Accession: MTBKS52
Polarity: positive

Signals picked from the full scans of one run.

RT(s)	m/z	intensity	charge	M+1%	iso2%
671	634.204	1.3e1	-	-	-
671	101.069	7.1e0	-	-	-
671	100.012	1.2e1	-	-	-
671	527.238	1.2e1	-	-	-
671	199.992	5.1e0	-	-	-
672	487.264	2.5e1	-	-	-
672	413.205	4.1e0	-	-	-
672	178.987	4.1e0	-	-	-
672	262.229	3.0e0	-	-	-
673	143.958	1.9e1	-	-	-
673	354.281	1.5e1	-	-	-
673	130.011	7.1e0	-	-	-
673	112.521	1.3e1	-	-	-
673	146.984	4.1e0	-	-	-
674	619.282	9.1e0	-	-	-
674	114.962	5.1e0	-	-	-
674	186.967	3.2e1	-	-	-
675	113.965	4.0e1	-	-	-
675	635.211	2.4e1	-	-	-
675	633.221	2.0e1	-	-	-
675	281.094	1.1e1	-	-	-
675	261.216	7.2e0	-	-	-
675	164.003	5.1e0	-	-	-
676	128.958	2.5e1	-	-	-
676	241.893	1.1e1	-	-	-
676	153.991	7.5e0	-	-	-
676	182.981	2.4e1	-	-	-
676	300.981	9.9e0	-	-	-
677	100.017	1.0e1	-	-	-
677	171.997	8.2e0	-	-	-
677	113.522	4.1e0	-	-	-
677	527.249	2.9e1	-	-	-
677	113.016	1.8e1	-	-	-
677	469.121	1.2e1	-	-	-
677	1009.508	1.1e1	-	-	-
677	636.237	7.6e0	-	-	-
678	563.180	1.3e1	-	-	-
678	229.052	1.2e1	-	-	-
678	241.202	8.8e0	-	-	-
678	660.116	4.1e0	-	-	-
679	507.275	3.4e1	1	24	-
679	489.271	2.2e1	-	-	-
679	534.214	7.0e0	-	-	-
680	507.284	3.2e1	-	-	-
680	563.200	1.6e1	-	-	-
680	413.212	9.1e0	-	-	-
680	159.966	6.1e0	-	-	-
680	559.185	1.8e1	-	-	-
680	443.185	6.1e0	-	-	-
681	982.561	1.5e1	-	-	-
681	568.221	9.1e0	-	-	-
681	100.013	1.0e1	-	-	-
682	141.958	3.7e1	-	-	-
682	635.219	3.0e1	-	-	-
682	453.229	1.0e1	-	-	-
682	620.270	9.1e0	-	-	-
682	110.519	5.1e0	-	-	-
683	637.211	1.1e1	-	-	-
683	452.246	3.4e1	-	-	-
683	259.205	1.5e1	-	-	-
683	243.891	9.1e0	-	-	-
683	247.057	7.1e0	-	-	-
683	153.996	5.5e0	-	-	-
684	558.181	2.4e1	-	-	-
684	104.108	6.1e0	-	-	-
684	633.209	2.7e1	-	-	-
685	143.961	2.2e1	-	-	-
685	130.972	2.2e1	-	-	-
685	184.994	2.1e1	-	-	-
685	489.280	2.1e1	-	-	-
685	288.638	1.3e1	-	-	-
685	460.297	1.3e1	-	-	-
686	111.526	2.1e1	-	-	-
686	581.296	1.0e1	-	-	-
686	392.196	6.0e0	-	-	-
686	278.632	9.1e0	-	-	-
686	102.129	7.5e0	-	-	-
686	523.085	7.5e0	-	-	-
687	532.355	2.6e1	-	-	-
687	143.966	2.0e1	-	-	-
687	497.324	1.6e1	-	-	-
687	542.331	1.5e1	-	-	-
687	546.385	1.3e1	-	-	-
688	287.631	1.7e1	-	-	-
688	101.008	5.1e0	-	-	-
689	142.991	8.1e0	-	-	-
689	354.283	2.8e1	-	-	-
689	597.316	2.4e1	-	-	-
689	541.295	5.1e0	-	-	-
690	336.264	2.0e1	-	-	-
690	596.329	1.3e1	-	-	-
690	112.963	9.1e0	-	-	-
690	110.017	2.8e1	-	-	-
690	111.986	1.2e1	-	-	-
690	137.965	8.1e0	-	-	-
690	100.012	6.9e0	-	-	-
690	101.077	6.1e0	-	-	-
691	184.988	2.1e1	-	-	-
691	609.191	4.1e0	-	-	-
692	574.252	5.1e0	-	-	-
692	102.037	3.3e0	-	-	-
692	505.262	1.8e1	-	-	-
692	508.282	1.0e1	-	-	-
692	243.884	1.0e1	-	-	-
692	311.038	6.1e0	-	-	-
693	154.995	1.6e1	-	-	-
693	489.271	1.4e1	-	-	-
693	497.312	1.3e1	-	-	-
693	159.970	8.6e0	-	-	-
693	102.094	5.1e0	-	-	-
693	128.955	2.3e1	-	-	-
693	101.510	8.1e0	-	-	-
694	139.995	2.9e1	-	-	-
694	334.255	1.8e1	-	-	-
694	140.960	6.1e0	-	-	-
694	279.242	1.8e1	-	-	-
694	100.961	6.1e0	-	-	-
695	186.965	3.7e1	-	-	-
695	165.993	1.3e1	-	-	-
695	143.965	2.5e1	-	-	-
695	130.012	8.1e0	-	-	-
696	145.952	1.7e1	-	-	-
696	527.253	1.5e1	-	-	-
697	115.970	2.4e1	-	-	-
697	470.259	1.3e1	-	-	-
698	579.299	3.5e1	1	54	-
698	130.969	2.2e1	-	-	-
698	125.963	8.1e0	-	-	-
698	632.200	5.1e0	-	-	-
698	263.242	5.1e0	-	-	-
699	336.268	2.2e1	-	-	-
699	287.627	1.0e1	-	-	-
699	560.187	1.0e1	-	-	-
699	507.272	3.0e1	-	-	-
700	452.249	1.8e1	-	-	-
700	114.017	5.1e0	-	-	-
700	184.991	2.6e1	-	-	-
700	532.365	1.3e1	-	-	-
701	309.025	5.1e0	-	-	-
701	507.283	2.8e1	-	-	-
701	143.964	2.6e1	-	-	-
701	287.637	9.2e0	-	-	-
702	337.283	3.8e1	-	-	-
702	111.524	2.9e1	-	-	-
702	288.640	1.1e1	-	-	-
702	355.273	3.0e0	-	-	-
702	113.968	3.6e1	-	-	-
702	140.994	1.6e1	-	-	-
703	144.994	9.6e0	-	-	-
703	335.156	5.1e0	-	-	-
703	159.977	7.1e0	-	-	-
705	337.275	2.9e1	-	-	-
705	128.954	2.6e1	-	-	-
705	223.990	1.2e1	-	-	-
705	601.275	4.1e0	-	-	-
705	167.984	4.1e0	-	-	-
705	201.014	3.0e0	-	-	-
705	258.902	1.3e1	-	-	-
706	140.958	6.6e0	-	-	-
707	100.013	1.1e1	-	-	-
707	159.967	1.0e1	-	-	-
707	186.965	3.3e1	-	-	-
708	561.276	4.1e0	-	-	-
708	433.246	1.7e1	-	-	-
708	101.073	1.0e1	-	-	-
708	109.516	3.0e0	-	-	-
709	158.007	1.4e1	-	-	-
710	101.509	7.1e0	-	-	-
710	556.429	4.1e0	-	-	-
710	124.954	4.1e0	-	-	-
710	1103.592	3.0e0	-	-	-
710	223.995	1.5e1	-	-	-
711	186.960	2.9e1	-	-	-
711	140.999	2.1e1	-	-	-
711	253.063	7.1e0	-	-	-
712	337.289	2.8e1	-	-	-
712	469.129	3.0e0	-	-	-
712	572.453	1.7e1	-	-	-
712	137.969	1.0e1	-	-	-
712	534.393	5.1e0	-	-	-
712	128.030	3.0e0	-	-	-
713	528.416	2.8e1	-	-	-
713	337.281	2.1e1	-	-	-
713	101.013	8.1e0	-	-	-
713	455.199	6.1e0	-	-	-
714	130.973	1.7e1	-	-	-
714	269.225	6.1e0	-	-	-
714	308.929	3.0e0	-	-	-
714	468.394	2.6e1	-	-	-
714	597.319	1.3e1	-	-	-
714	455.358	7.4e0	-	-	-
715	279.233	2.6e1	-	-	-
715	291.265	2.4e1	-	-	-
715	313.236	2.2e1	-	-	-
715	471.244	1.4e1	-	-	-
715	111.980	1.2e1	-	-	-
715	100.960	4.1e0	-	-	-
715	379.315	3.7e1	-	-	-
715	402.307	1.9e1	-	-	-
715	144.986	1.0e1	-	-	-
715	547.402	5.1e0	-	-	-
715	280.225	4.1e0	-	-	-
715	147.967	4.1e0	-	-	-
715	466.302	3.0e0	-	-	-
716	522.282	3.1e1	-	-	-
716	128.956	2.4e1	-	-	-
716	322.298	1.8e1	-	-	-
716	349.307	1.3e1	-	-	-
716	490.258	5.1e0	-	-	-
716	108.968	5.0e0	-	-	-
717	424.368	3.7e1	-	-	-
717	454.388	3.0e1	-	-	-
717	482.373	5.1e0	-	-	-
717	396.337	3.4e1	-	-	-
717	184.990	3.2e1	-	-	-
717	113.017	1.8e1	-	-	-
717	371.277	1.6e1	-	-	-
717	441.371	1.6e1	-	-	-
717	130.969	1.5e1	-	-	-
717	131.972	4.1e0	-	-	-
718	243.889	1.5e1	-	-	-
718	381.348	1.0e1	-	-	-
718	195.997	6.1e0	-	-	-
718	101.967	3.0e0	-	-	-
718	337.121	3.0e0	-	-	-
718	140.995	1.9e1	-	-	-
718	246.875	3.0e0	-	-	-
719	110.523	6.1e0	-	-	-
719	102.510	5.3e0	-	-	-
719	507.282	1.4e1	-	-	-
720	433.246	1.7e1	-	-	-
720	577.412	7.1e0	-	-	-
720	261.235	7.1e0	-	-	-
720	107.080	3.0e0	-	-	-
720	186.970	3.3e1	-	-	-
720	597.329	1.3e1	-	-	-
720	100.016	1.2e1	-	-	-
720	393.332	1.2e1	-	-	-
720	142.994	9.1e0	-	-	-
720	242.897	4.4e0	-	-	-
720	284.920	4.3e0	-	-	-
721	467.375	1.6e1	-	-	-
721	111.903	3.0e0	-	-	-
721	102.129	5.1e0	-	-	-
722	298.160	4.1e0	-	-	-
723	423.331	1.9e1	-	-	-
723	165.987	9.1e0	-	-	-
723	114.970	6.1e0	-	-	-
723	185.984	5.1e0	-	-	-
723	111.982	1.0e1	-	-	-
724	440.369	3.3e1	-	-	-
724	445.330	2.8e1	-	-	-
724	459.338	1.5e1	-	-	-
724	102.125	6.1e0	-	-	-
724	425.380	5.1e0	-	-	-
725	184.987	3.0e1	-	-	-
725	130.973	1.9e1	-	-	-
725	100.012	1.3e1	-	-	-
725	428.342	5.1e0	-	-	-
725	349.297	1.8e1	-	-	-
725	117.965	1.5e1	-	-	-
725	411.366	1.2e1	-	-	-
725	223.993	1.0e1	-	-	-
725	147.962	9.1e0	-	-	-
725	126.966	4.1e0	-	-	-
726	115.971	2.3e1	-	-	-
726	423.340	2.1e1	-	-	-
726	113.018	1.8e1	-	-	-
726	101.016	7.6e0	-	-	-
727	145.922	3.0e0	-	-	-
727	424.356	2.2e1	-	-	-
727	108.023	4.1e0	-	-	-
727	172.004	3.0e0	-	-	-
728	115.967	2.0e1	-	-	-
728	597.302	1.0e1	-	-	-
728	358.274	9.1e0	-	-	-
728	159.964	6.1e0	-	-	-
728	489.345	1.3e1	-	-	-
728	248.867	3.0e0	-	-	-
730	142.992	1.4e1	-	-	-
730	414.329	4.1e0	-	-	-
730	102.535	3.0e0	-	-	-
730	128.956	2.2e1	-	-	-
731	143.001	1.3e1	-	-	-
731	449.288	7.1e0	-	-	-
731	110.021	3.4e1	-	-	-
731	143.966	2.9e1	-	-	-
732	111.522	3.3e1	-	-	-
732	130.010	6.1e0	-	-	-
732	154.987	1.8e1	-	-	-
732	185.988	4.1e0	-	-	-
732	109.531	3.0e0	-	-	-
733	241.891	2.2e1	-	-	-
733	396.342	2.0e1	-	-	-
733	113.521	5.1e0	-	-	-
733	427.316	5.1e0	-	-	-
733	124.954	3.0e0	-	-	-
733	169.985	8.1e0	-	-	-
734	349.305	1.4e1	-	-	-
734	100.022	8.1e0	-	-	-
734	381.358	7.1e0	-	-	-
734	494.331	4.1e0	-	-	-
734	111.901	4.1e0	-	-	-
734	195.995	4.9e0	-	-	-
735	101.510	9.7e0	-	-	-
735	114.013	7.9e0	-	-	-
735	126.974	7.1e0	-	-	-
736	336.255	5.1e0	-	-	-
736	140.998	2.8e1	-	-	-
736	128.953	2.5e1	-	-	-
737	146.986	7.1e0	-	-	-
737	143.964	2.9e1	-	-	-
737	100.012	1.1e1	-	-	-
737	102.130	7.5e0	-	-	-
737	100.961	6.1e0	-	-	-
738	113.018	2.2e1	-	-	-
738	145.955	1.3e1	-	-	-
738	579.299	1.4e1	-	-	-
739	101.071	1.2e1	-	-	-
739	499.410	6.1e0	-	-	-
740	142.988	1.2e1	-	-	-
740	156.990	8.2e0	-	-	-
741	223.994	1.5e1	-	-	-
741	274.856	3.0e0	-	-	-
741	295.902	3.0e0	-	-	-
741	495.397	3.0e0	-	-	-
741	480.305	1.6e1	-	-	-
741	137.968	1.1e1	-	-	-
742	115.968	2.2e1	-	-	-
742	101.075	7.1e0	-	-	-
742	112.522	1.6e1	-	-	-
743	125.971	1.3e1	-	-	-
743	143.965	3.1e1	-	-	-
743	186.957	1.9e1	-	-	-
743	305.264	4.1e0	-	-	-
743	108.970	4.1e0	-	-	-
744	125.964	1.0e1	-	-	-
744	178.992	7.1e0	-	-	-
744	101.070	9.1e0	-	-	-
744	112.961	7.1e0	-	-	-
744	101.009	6.1e0	-	-	-
745	113.967	3.8e1	-	-	-
745	184.992	3.4e1	-	-	-
745	111.525	3.0e1	-	-	-
745	130.971	1.6e1	-	-	-
745	158.000	9.6e0	-	-	-
745	259.907	4.1e0	-	-	-
746	241.890	2.0e1	-	-	-
746	146.994	4.1e0	-	-	-
746	112.519	2.3e1	-	-	-
746	102.130	5.1e0	-	-	-
747	165.989	1.4e1	-	-	-
747	109.525	6.1e0	-	-	-
747	100.962	6.0e0	-	-	-
747	451.341	3.0e0	-	-	-
747	201.018	3.0e0	-	-	-
747	101.079	1.1e1	-	-	-
747	110.524	5.1e0	-	-	-
748	140.949	6.5e0	-	-	-
748	101.968	5.8e0	-	-	-
748	287.909	3.0e0	-	-	-
748	102.503	3.0e0	-	-	-
749	102.096	6.1e0	-	-	-
749	155.982	5.1e0	-	-	-
750	101.016	9.1e0	-	-	-
750	112.965	7.7e0	-	-	-
750	246.877	5.7e0	-	-	-
750	101.074	9.0e0	-	-	-
750	114.019	8.1e0	-	-	-
750	245.232	3.0e0	-	-	-
751	114.977	7.1e0	-	-	-
752	147.952	6.1e0	-	-	-
752	100.007	9.3e0	-	-	-
752	102.126	6.1e0	-	-	-
752	179.989	3.0e0	-	-	-
753	117.966	1.1e1	-	-	-
753	145.957	1.2e1	-	-	-
753	110.520	5.1e0	-	-	-
754	112.125	3.0e0	-	-	-
754	523.361	1.5e1	-	-	-
754	407.356	7.1e0	-	-	-
754	183.962	3.0e0	-	-	-
755	158.011	9.5e0	-	-	-
755	201.011	3.0e0	-	-	-
755	113.018	3.4e1	-	-	-
755	182.210	5.2e0	-	-	-
755	139.026	5.1e0	-	-	-
756	108.023	5.1e0	-	-	-
756	557.444	4.1e0	-	-	-
756	130.966	1.4e1	-	-	-
756	452.383	7.1e0	-	-	-
757	451.359	6.1e0	-	-	-
757	102.012	4.1e0	-	-	-
758	149.029	2.6e1	1	12	-
758	473.351	1.9e1	-	-	-
758	284.919	1.1e1	-	-	-
758	101.009	9.9e0	-	-	-
758	243.886	2.2e1	-	-	-
758	114.013	6.1e0	-	-	-
759	152.994	6.1e0	-	-	-
